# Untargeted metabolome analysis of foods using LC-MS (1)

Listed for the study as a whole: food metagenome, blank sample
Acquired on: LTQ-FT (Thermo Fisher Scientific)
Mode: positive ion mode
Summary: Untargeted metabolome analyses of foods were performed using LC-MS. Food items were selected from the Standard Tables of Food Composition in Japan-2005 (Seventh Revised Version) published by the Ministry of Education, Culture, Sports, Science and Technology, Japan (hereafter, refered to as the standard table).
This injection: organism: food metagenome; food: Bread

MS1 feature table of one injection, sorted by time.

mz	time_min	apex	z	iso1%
796.597	89.89	7.9e3	-	-
468.309	89.96	9.9e4	1	22
760.464	89.96	7.6e4	1	50
850.519	89.96	2.7e4	1	30
653.428	89.96	2.4e4	-	-
675.546	89.96	1.2e4	-	-
599.319	89.96	1.0e4	-	-
332.279	90.03	1.4e4	-	-
743.440	90.03	1.0e4	-	-
485.327	90.13	1.7e4	-	-
864.639	90.13	8.3e3	-	-
281.248	90.18	3.6e4	1	22
731.534	90.18	1.9e4	-	-
910.592	90.18	1.2e4	-	-
498.379	90.24	3.1e4	1	34
699.409	90.24	1.0e4	1	67
716.439	90.29	6.0e4	1	44
855.507	90.29	9.0e3	-	-
730.527	90.35	3.9e4	-	-
631.493	90.35	2.7e4	1	48
324.207	90.35	1.9e4	-	-
531.405	90.35	1.4e4	-	-
742.538	90.35	1.3e4	-	-
793.546	90.35	1.3e4	-	-
601.520	90.35	1.2e4	-	-
675.449	90.35	1.1e4	-	-
1008.647	90.40	5.7e4	1	59
955.605	90.40	2.0e4	-	-
991.615	90.40	1.2e4	1	44
973.611	90.40	1.1e4	-	-
1122.355	90.40	9.9e3	-	-
575.504	90.40	9.4e3	-	-
299.258	90.46	2.5e4	-	-
1013.597	90.46	9.3e3	-	-
494.325	90.46	8.4e3	-	-
317.209	90.52	2.8e4	-	-
1083.768	90.52	2.5e4	-	-
836.537	90.52	2.3e4	1	42
835.535	90.52	2.1e4	-	-
326.269	90.52	1.7e4	-	-
480.307	90.52	8.9e3	-	-
672.411	90.58	4.5e4	1	38
876.560	90.58	1.6e4	-	-
701.556	90.58	9.5e3	-	-
295.205	90.58	7.9e3	-	-
728.564	90.63	6.4e4	-	-
715.578	90.63	1.4e4	-	-
612.643	90.63	1.1e4	-	-
692.524	90.68	4.8e4	-	-
859.529	90.68	9.3e3	-	-
706.593	90.73	5.5e4	-	-
700.450	90.73	2.2e4	1	36
850.517	90.80	3.3e4	1	42
750.201	90.85	1.0e4	-	-
635.412	90.85	8.0e3	-	-
628.385	90.91	3.3e4	1	45
341.251	90.91	2.5e4	1	24
812.544	90.91	1.1e4	-	-
614.738	90.91	1.0e4	-	-
635.424	90.91	1.0e4	-	-
861.550	90.96	2.7e4	-	-
617.514	90.96	1.5e4	-	-
764.960	90.96	1.4e4	1	39
1276.908	90.96	1.2e4	-	-
717.448	90.96	8.3e3	-	-
693.525	91.01	2.1e4	-	-
597.303	91.01	1.3e4	-	-
967.414	91.01	9.8e3	-	-
818.592	91.06	1.1e4	1	60
426.290	91.06	9.9e3	-	-
747.582	91.10	2.0e4	-	-
745.557	91.10	1.9e4	-	-
786.526	91.10	8.8e3	-	-
885.549	91.15	2.5e4	1	54
204.087	91.15	1.3e4	-	-
790.552	91.21	1.0e5	-	-
584.361	91.21	1.4e4	1	31
1009.648	91.21	1.1e4	-	-
959.670	91.21	1.0e4	-	-
1120.598	91.21	8.1e3	-	-
816.561	91.27	1.5e4	1	40
707.599	91.27	1.2e4	-	-
331.284	91.32	8.8e4	1	15
1280.884	91.32	1.9e4	1	93
563.390	91.32	1.6e4	-	-
1082.764	91.32	1.3e4	1	59
317.209	91.32	1.2e4	-	-
326.269	91.32	1.2e4	-	-
531.294	91.32	1.1e4	-	-
1034.650	91.32	1.1e4	-	-
677.020	91.32	8.6e3	-	-
277.216	91.38	5.1e4	1	20
515.319	91.38	3.5e4	1	20
493.337	91.38	3.2e4	1	30
1002.701	91.38	1.6e4	-	-
524.381	91.38	1.3e4	1	38
475.328	91.38	1.3e4	-	-
748.551	91.38	8.5e3	-	-
355.285	91.42	8.8e3	-	-
540.333	91.42	7.9e3	-	-
